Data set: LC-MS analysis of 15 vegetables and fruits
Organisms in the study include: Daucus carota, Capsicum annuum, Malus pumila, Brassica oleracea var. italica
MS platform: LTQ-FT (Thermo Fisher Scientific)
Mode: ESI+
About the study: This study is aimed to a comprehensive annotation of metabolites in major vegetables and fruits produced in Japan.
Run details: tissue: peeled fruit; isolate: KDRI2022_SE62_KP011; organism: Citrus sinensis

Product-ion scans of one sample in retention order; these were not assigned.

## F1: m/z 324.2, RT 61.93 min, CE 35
212.1 (32)
268.2 (999)
306.2 (19)

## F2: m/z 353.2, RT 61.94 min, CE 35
122.7 (17)
171.1 (20)
180.9 (30)
189.1 (14)
190.9 (14)
193.0 (15)
195.0 (32)
209.1 (43)
211.3 (29)
213.3 (18)
223.1 (34)
225.1 (25)
235.2 (206)
236.9 (20)
245.0 (19)
249.1 (25)
251.3 (55)
253.1 (55)
257.0 (17)
259.1 (18)
263.0 (24)
265.2 (72)
278.2 (18)
291.4 (37)
293.1 (77)
295.3 (96)
307.3 (40)
308.4 (15)
309.1 (21)
312.1 (53)
317.2 (65)
321.2 (25)
325.0 (20)
335.2 (999)
336.2 (24)
343.8 (19)

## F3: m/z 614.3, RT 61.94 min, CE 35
182.2 (72)
187.9 (116)
227.3 (89)
261.8 (83)
278.3 (109)
299.0 (125)
307.0 (145)
316.8 (69)
327.4 (85)
328.9 (125)
348.0 (292)
349.3 (88)
357.1 (100)
384.5 (112)
401.5 (105)
405.4 (103)
416.2 (71)
446.6 (297)
467.2 (121)
480.2 (340)
487.3 (191)
524.5 (308)
525.2 (102)
525.8 (163)
540.9 (220)
551.6 (136)
554.6 (374)
559.7 (79)
569.3 (349)
577.9 (80)
582.5 (198)
584.8 (162)
595.5 (448)
596.2 (999)
597.4 (295)
604.4 (120)

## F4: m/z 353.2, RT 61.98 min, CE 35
111.0 (16)
165.0 (15)
191.1 (15)
193.1 (34)
195.1 (15)
209.2 (30)
214.9 (15)
223.2 (41)
225.1 (26)
227.1 (20)
235.1 (94)
237.1 (13)
239.0 (17)
251.0 (44)
253.1 (83)
256.8 (16)
258.3 (15)
263.2 (17)
265.1 (37)
269.3 (15)
274.1 (17)
279.2 (45)
285.2 (20)
291.2 (35)
293.2 (82)
295.2 (136)
296.4 (38)
299.1 (23)
307.1 (41)
308.3 (69)
309.4 (15)
311.8 (35)
317.2 (80)
325.3 (37)
335.3 (999)
336.5 (20)

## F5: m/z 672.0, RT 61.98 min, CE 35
221.1 (79)
225.1 (110)
266.8 (140)
279.3 (78)
283.3 (88)
297.2 (94)
329.2 (77)
341.1 (99)
369.6 (145)
379.2 (183)
413.1 (101)
423.1 (151)
434.1 (115)
441.3 (401)
449.0 (142)
469.5 (224)
473.2 (114)
480.9 (92)
495.4 (93)
540.4 (73)
553.5 (132)
570.3 (80)
581.4 (292)
590.1 (251)
596.5 (73)
597.2 (105)
611.6 (234)
612.4 (148)
613.6 (240)
624.9 (81)
627.3 (341)
635.1 (69)
636.6 (205)
638.6 (116)
653.5 (999)
654.4 (94)

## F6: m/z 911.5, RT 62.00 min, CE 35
439.4 (16)
441.2 (13)
493.5 (25)
516.4 (26)
532.6 (24)
534.3 (25)
544.5 (16)
556.4 (61)
562.3 (57)
639.3 (12)
647.5 (95)
669.4 (54)
679.6 (13)
680.6 (14)
748.5 (12)
750.6 (15)
765.7 (16)
782.7 (56)
783.6 (20)
790.7 (20)
794.5 (57)
810.8 (12)
822.5 (13)
863.6 (172)
864.6 (24)
873.7 (21)
875.7 (15)
877.5 (14)
881.5 (334)
882.4 (43)
893.5 (999)
894.6 (249)
911.8 (10)

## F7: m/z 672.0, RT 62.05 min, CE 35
310.4 (186)
332.6 (213)
349.1 (171)
354.6 (234)
355.4 (197)
358.7 (129)
365.1 (225)
401.0 (173)
413.3 (301)
421.3 (177)
425.3 (229)
440.4 (143)
449.0 (369)
453.3 (359)
460.9 (214)
475.0 (133)
487.8 (120)
489.3 (130)
507.3 (179)
523.3 (273)
526.9 (244)
537.1 (418)
539.1 (189)
567.0 (218)
581.1 (177)
602.5 (223)
608.1 (132)
611.4 (238)
612.4 (263)
613.3 (146)
625.2 (188)
627.3 (189)
633.5 (205)
653.4 (999)
654.2 (697)
663.5 (427)

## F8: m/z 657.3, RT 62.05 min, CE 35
235.3 (169)
251.1 (58)
253.2 (95)
269.2 (65)
297.2 (235)
307.0 (190)
315.4 (99)
369.2 (281)
377.3 (127)
390.9 (213)
427.1 (64)
433.2 (562)
453.1 (76)
459.4 (267)
465.3 (64)
480.3 (144)
483.8 (79)
486.0 (78)
493.2 (69)
495.5 (79)
511.3 (113)
524.5 (73)
527.4 (164)
529.6 (96)
537.0 (199)
539.3 (85)
552.4 (70)
557.4 (97)
565.8 (92)
603.0 (282)
613.2 (112)
620.4 (80)
621.1 (396)
629.1 (156)
634.1 (221)
639.2 (999)

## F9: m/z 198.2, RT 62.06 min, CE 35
66.8 (223)
68.8 (360)
69.9 (95)
70.9 (158)
71.9 (130)
78.8 (176)
80.9 (419)
82.9 (779)
84.9 (69)
85.8 (182)
92.9 (446)
95.0 (512)
96.2 (70)
96.9 (999)
97.9 (64)
100.0 (206)
107.0 (605)
109.1 (179)
109.9 (93)
111.0 (344)
114.0 (260)
120.9 (510)
123.0 (86)
124.0 (85)
125.0 (170)
128.0 (317)
135.0 (167)
138.0 (142)
139.1 (67)
152.0 (211)
154.0 (205)
156.1 (98)
156.8 (69)
163.0 (126)
170.1 (70)
180.0 (544)

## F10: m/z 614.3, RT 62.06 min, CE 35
227.2 (62)
238.2 (98)
293.0 (131)
312.8 (129)
341.4 (97)
357.2 (285)
367.2 (94)
369.4 (64)
370.9 (180)
380.5 (143)
381.3 (99)
393.3 (133)
409.2 (107)
415.2 (122)
428.0 (85)
440.3 (97)
449.8 (173)
455.1 (83)
467.8 (75)
496.8 (82)
500.1 (99)
512.3 (163)
515.4 (69)
526.4 (90)
541.1 (76)
551.2 (103)
553.6 (124)
556.1 (107)
565.1 (87)
570.4 (88)
572.6 (79)
578.1 (64)
595.3 (250)
596.2 (999)
597.3 (236)
604.9 (541)

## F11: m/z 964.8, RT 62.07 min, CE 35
799.9 (289)
802.7 (588)
803.7 (297)
860.2 (171)
864.0 (127)
864.8 (142)
869.0 (531)
910.2 (305)
920.5 (941)
928.4 (912)
936.5 (439)
946.0 (999)

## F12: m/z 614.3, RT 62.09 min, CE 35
200.4 (297)
209.2 (178)
244.1 (240)
267.0 (138)
268.2 (286)
272.0 (175)
274.5 (281)
328.1 (447)
382.2 (187)
422.4 (87)
442.3 (244)
451.5 (230)
484.6 (354)
510.6 (146)
511.5 (256)
512.7 (181)
523.5 (104)
526.3 (112)
533.2 (177)
540.0 (392)
545.2 (133)
549.9 (88)
551.3 (222)
560.3 (184)
567.5 (184)
568.8 (122)
573.0 (377)
573.6 (136)
579.4 (267)
581.5 (123)
586.8 (202)
588.6 (133)
596.3 (961)
597.3 (999)
605.7 (178)
607.8 (98)

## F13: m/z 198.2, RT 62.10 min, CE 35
66.9 (180)
69.0 (470)
69.9 (63)
70.9 (79)
71.9 (179)
78.9 (230)
80.8 (447)
82.0 (71)
82.9 (972)
85.0 (57)
85.8 (196)
93.0 (335)
94.8 (564)
96.9 (999)
99.2 (71)
100.0 (232)
106.9 (797)
109.0 (136)
110.4 (222)
111.0 (293)
114.0 (343)
121.0 (671)
123.1 (143)
124.0 (148)
125.1 (206)
127.9 (299)
135.0 (185)
138.1 (66)
142.2 (105)
152.1 (90)
154.1 (173)
156.0 (124)
163.2 (183)
170.0 (100)
180.0 (449)
181.2 (72)

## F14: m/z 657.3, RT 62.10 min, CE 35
234.2 (190)
258.9 (336)
279.0 (287)
285.0 (237)
289.1 (203)
297.1 (373)
313.4 (319)
321.1 (169)
353.4 (211)
369.1 (382)
395.0 (181)
397.1 (216)
413.4 (155)
432.6 (375)
433.5 (969)
435.3 (385)
441.0 (276)
450.0 (289)
451.2 (862)
459.4 (468)
465.4 (185)
477.0 (313)
485.2 (236)
495.1 (305)
513.2 (177)
515.4 (176)
535.1 (257)
539.3 (240)
547.4 (521)
549.3 (154)
596.2 (505)
599.7 (267)
602.4 (246)
612.4 (185)
621.0 (830)
639.3 (999)

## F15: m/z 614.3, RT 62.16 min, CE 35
212.1 (173)
227.2 (113)
251.2 (126)
279.2 (167)
294.3 (228)
297.0 (194)
327.4 (210)
332.0 (126)
367.6 (396)
384.4 (308)
398.1 (153)
400.1 (183)
412.0 (205)
423.5 (126)
432.3 (165)
448.1 (122)
455.3 (124)
456.3 (190)
460.9 (250)
473.6 (132)
481.0 (277)
482.3 (197)
492.0 (89)
494.6 (89)
509.2 (102)
518.5 (502)
525.1 (199)
539.0 (117)
549.9 (357)
556.2 (266)
561.3 (305)
565.9 (152)
585.9 (434)
595.5 (231)
596.3 (999)
600.2 (99)

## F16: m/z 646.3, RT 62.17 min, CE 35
189.2 (275)
201.0 (393)
219.1 (153)
267.2 (131)
291.2 (52)
308.2 (114)
323.2 (105)
363.1 (155)
367.4 (82)
375.0 (393)
389.9 (105)
393.1 (999)
396.6 (73)
399.0 (53)
410.9 (167)
417.2 (85)
419.4 (52)
441.4 (72)
447.7 (60)
453.4 (154)
470.2 (55)
479.5 (154)
486.6 (55)
520.8 (194)
549.3 (84)
554.2 (84)
556.1 (166)
557.5 (248)
581.1 (545)
582.3 (149)
585.4 (90)
586.4 (122)
611.4 (345)
628.0 (462)
628.8 (572)
632.0 (73)

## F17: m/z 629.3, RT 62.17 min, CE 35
197.0 (81)
219.1 (252)
222.2 (90)
225.3 (73)
241.0 (73)
291.1 (172)
309.1 (79)
323.9 (89)
329.3 (146)
338.9 (148)
345.6 (84)
351.1 (151)
375.1 (810)
393.1 (312)
396.1 (90)
399.2 (114)
449.3 (130)
467.2 (305)
479.0 (94)
497.4 (103)
499.0 (125)
517.3 (73)
540.4 (87)
541.8 (268)
562.5 (77)
569.0 (117)
569.6 (104)
577.8 (173)
580.7 (225)
582.5 (175)
583.5 (93)
585.1 (135)
591.4 (169)
601.4 (81)
610.9 (999)
612.4 (120)

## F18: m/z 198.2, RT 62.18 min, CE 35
66.9 (135)
68.9 (542)
69.9 (117)
70.9 (223)
71.9 (164)
78.9 (165)
80.9 (671)
82.9 (999)
84.7 (82)
86.0 (219)
92.9 (452)
94.9 (416)
95.8 (85)
96.9 (853)
100.0 (287)
107.0 (630)
109.0 (189)
109.9 (138)
110.9 (428)
113.9 (399)
121.0 (618)
122.9 (107)
124.2 (156)
124.9 (242)
127.9 (241)
134.9 (189)
138.9 (79)
142.1 (93)
152.0 (72)
154.0 (222)
156.1 (136)
162.1 (65)
163.1 (242)
170.1 (140)
180.0 (515)
181.1 (180)

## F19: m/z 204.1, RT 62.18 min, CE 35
67.9 (21)
83.8 (46)
84.9 (19)
95.9 (252)
96.9 (41)
97.9 (12)
108.0 (13)
109.9 (29)
113.9 (783)
125.9 (504)
126.9 (53)
138.0 (376)
143.9 (550)
145.0 (62)
150.0 (109)
155.9 (240)
158.0 (11)
162.0 (50)
163.0 (41)
167.9 (999)
174.0 (13)
176.0 (28)
186.0 (479)
186.9 (15)

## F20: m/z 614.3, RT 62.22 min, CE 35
214.7 (185)
253.2 (72)
254.1 (112)
265.2 (120)
266.9 (276)
271.0 (92)
341.3 (129)
368.1 (257)
370.2 (786)
381.0 (79)
382.6 (112)
383.3 (89)
413.9 (177)
424.1 (294)
432.5 (165)
439.7 (76)
442.2 (104)
446.2 (120)
479.9 (390)
485.2 (200)
508.3 (133)
543.2 (296)
553.6 (70)
556.3 (173)
567.8 (470)
569.2 (87)
570.4 (111)
572.9 (135)
574.6 (115)
582.6 (440)
595.5 (591)
597.0 (999)
597.7 (496)
598.7 (76)
602.4 (366)
605.4 (122)

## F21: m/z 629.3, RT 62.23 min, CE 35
201.4 (72)
212.8 (67)
217.4 (72)
221.0 (150)
263.1 (72)
266.6 (75)
295.3 (101)
325.1 (93)
354.3 (310)
367.4 (90)
368.8 (108)
374.9 (295)
385.3 (203)
392.9 (346)
398.3 (81)
401.3 (73)
431.5 (124)
447.8 (152)
464.3 (95)
497.3 (75)
507.2 (72)
514.3 (82)
525.3 (72)
527.1 (96)
555.1 (165)
578.7 (124)
580.7 (100)
581.4 (205)
583.2 (197)
593.0 (270)
595.5 (107)
596.7 (185)
611.2 (999)
612.6 (117)
617.8 (146)
621.3 (176)

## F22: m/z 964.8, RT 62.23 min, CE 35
656.4 (89)
657.4 (114)
691.7 (999)
706.5 (286)
716.2 (61)
762.5 (517)
772.1 (262)
784.0 (152)
856.5 (320)
914.2 (547)
922.0 (199)
928.3 (62)
946.1 (615)
946.9 (79)

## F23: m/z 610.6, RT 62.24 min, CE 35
221.2 (60)
244.3 (116)
281.5 (103)
283.4 (101)
299.2 (60)
311.1 (49)
324.3 (67)
345.3 (84)
354.6 (138)
355.2 (48)
391.5 (80)
405.6 (47)
407.2 (51)
409.0 (53)
422.3 (56)
447.1 (88)
452.6 (67)
469.6 (79)
476.8 (108)
494.0 (97)
497.1 (73)
513.5 (110)
523.2 (77)
528.5 (211)
552.1 (110)
553.2 (229)
564.7 (211)
566.1 (283)
574.9 (69)
577.9 (160)
592.1 (999)
593.0 (202)
594.2 (198)
594.9 (135)
602.1 (248)
610.7 (301)

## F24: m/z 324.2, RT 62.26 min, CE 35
212.1 (27)
268.1 (999)
306.0 (24)

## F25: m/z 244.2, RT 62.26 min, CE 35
226.1 (999)

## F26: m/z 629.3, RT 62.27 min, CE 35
179.2 (133)
189.0 (126)
213.1 (95)
239.1 (102)
247.0 (118)
327.1 (304)
341.4 (152)
342.1 (88)
367.1 (206)
375.1 (364)
377.0 (105)
392.9 (527)
394.4 (107)
411.1 (238)
430.4 (150)
439.2 (95)
449.0 (104)
458.2 (121)
483.2 (160)
496.9 (169)
509.7 (400)
522.1 (175)
523.4 (127)
525.1 (121)
527.3 (164)
557.1 (87)
563.3 (111)
567.0 (140)
580.9 (170)
583.6 (174)
585.5 (107)
593.4 (264)
599.3 (126)
609.7 (114)
610.5 (138)
611.3 (999)

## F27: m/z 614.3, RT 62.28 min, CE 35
214.3 (176)
221.2 (267)
289.3 (243)
294.3 (128)
299.4 (433)
301.2 (130)
314.8 (278)
340.2 (151)
353.1 (999)
354.4 (163)
382.5 (145)
397.7 (242)
411.3 (196)
415.1 (757)
430.1 (547)
443.2 (259)
446.1 (218)
476.4 (277)
483.3 (439)
499.3 (197)
510.5 (271)
520.1 (134)
524.0 (149)
526.5 (173)
544.8 (140)
553.6 (539)
554.5 (696)
556.1 (336)
560.9 (398)
568.1 (134)
577.9 (366)
583.7 (269)
594.2 (690)
596.5 (340)
597.4 (370)
598.1 (662)

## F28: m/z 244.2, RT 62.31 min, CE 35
226.1 (999)

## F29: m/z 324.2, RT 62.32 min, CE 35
212.0 (31)
268.1 (999)
306.2 (23)

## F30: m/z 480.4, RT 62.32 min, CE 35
206.0 (15)
224.2 (48)
282.2 (45)
300.4 (79)
318.3 (999)
342.4 (19)
360.4 (61)
426.4 (12)
444.4 (76)
462.3 (123)

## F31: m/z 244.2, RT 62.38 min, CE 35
226.1 (999)

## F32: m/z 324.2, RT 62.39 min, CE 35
212.1 (26)
268.2 (999)
306.2 (17)

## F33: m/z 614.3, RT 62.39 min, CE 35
212.3 (117)
289.2 (177)
323.5 (325)
368.1 (265)
371.3 (225)
387.5 (114)
393.2 (173)
395.4 (191)
396.2 (161)
402.1 (462)
415.5 (259)
419.0 (242)
434.0 (131)
442.5 (234)
455.2 (144)
490.4 (222)
506.1 (143)
510.2 (238)
511.1 (553)
512.4 (318)
519.8 (158)
521.2 (229)
552.5 (246)
554.4 (263)
563.0 (620)
568.4 (816)
571.7 (271)
573.2 (173)
576.0 (139)
577.7 (341)
591.8 (294)
594.2 (132)
596.3 (999)
597.2 (920)
598.8 (188)
600.3 (191)

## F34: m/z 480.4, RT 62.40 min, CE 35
206.1 (14)
224.1 (37)
282.3 (23)
300.2 (125)
318.3 (999)
350.2 (23)
360.2 (69)
390.0 (11)
419.9 (31)
426.3 (36)
437.2 (13)
439.8 (10)
444.2 (77)
462.3 (187)
463.2 (11)
464.6 (16)
471.7 (21)

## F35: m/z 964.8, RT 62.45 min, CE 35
575.5 (342)
607.1 (154)
705.6 (135)
747.6 (712)
805.7 (539)
875.4 (999)
883.6 (304)
909.5 (73)
927.4 (500)
932.2 (392)
946.5 (101)
950.8 (831)
954.5 (153)

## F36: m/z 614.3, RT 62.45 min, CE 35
179.0 (150)
221.1 (119)
241.3 (56)
265.4 (49)
292.9 (53)
332.3 (69)
349.3 (54)
370.1 (49)
383.4 (215)
388.4 (60)
393.3 (115)
416.4 (65)
418.8 (301)
441.5 (156)
450.0 (99)
467.7 (60)
470.4 (113)
496.2 (156)
499.0 (66)
512.6 (99)
516.0 (259)
524.7 (117)
526.2 (82)
540.1 (171)
552.6 (63)
558.5 (75)
561.7 (153)
567.7 (111)
570.4 (265)
573.1 (183)
579.0 (179)
579.6 (97)
587.1 (99)
596.2 (999)
597.3 (230)
600.4 (68)

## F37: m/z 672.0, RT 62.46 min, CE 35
221.3 (249)
245.3 (117)
290.3 (166)
293.3 (137)
295.4 (221)
327.3 (293)
329.4 (229)
347.5 (146)
357.3 (305)
367.2 (215)
374.6 (150)
375.8 (999)
435.5 (217)
463.3 (125)
467.2 (145)
479.7 (273)
485.2 (280)
511.2 (130)
513.2 (272)
514.6 (109)
523.0 (268)
532.4 (305)
537.0 (133)
539.5 (201)
551.1 (133)
580.1 (192)
609.6 (408)
611.3 (153)
625.7 (312)
643.0 (456)
651.8 (237)
653.4 (829)
654.2 (216)
655.2 (157)
656.2 (140)
658.3 (125)

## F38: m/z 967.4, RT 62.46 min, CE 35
719.4 (179)
748.7 (686)
804.8 (340)
818.2 (127)
823.3 (105)
837.3 (105)
905.9 (97)
907.4 (208)
930.8 (660)
949.3 (999)
967.2 (475)

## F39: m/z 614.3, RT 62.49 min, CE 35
175.0 (200)
216.1 (235)
221.1 (219)
239.2 (196)
265.3 (308)
310.1 (176)
314.3 (485)
353.0 (325)
363.1 (440)
368.3 (319)
385.1 (187)
391.1 (270)
409.1 (324)
425.4 (175)
429.5 (206)
433.0 (272)
451.2 (320)
468.1 (600)
483.5 (312)
490.9 (871)
495.0 (576)
498.8 (241)
506.9 (324)
520.2 (247)
524.4 (337)
553.1 (374)
554.3 (313)
571.3 (302)
577.7 (182)
578.3 (408)
586.5 (209)
595.8 (999)
596.5 (639)
597.6 (224)
599.5 (568)
605.2 (205)

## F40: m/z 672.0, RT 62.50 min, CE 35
271.0 (237)
285.4 (157)
351.0 (147)
354.8 (267)
361.0 (227)
371.3 (168)
375.4 (525)
380.6 (204)
405.8 (334)
408.2 (164)
414.2 (167)
448.2 (328)
449.5 (302)
479.7 (488)
481.1 (227)
491.1 (183)
495.6 (336)
511.4 (314)
531.4 (634)
540.4 (369)
567.1 (657)
569.3 (324)
573.6 (365)
604.4 (533)
610.7 (758)
611.3 (549)
615.7 (532)
625.9 (999)
629.3 (362)
632.5 (252)
633.4 (424)
634.7 (160)
653.5 (553)
654.5 (733)
662.2 (367)
670.5 (192)
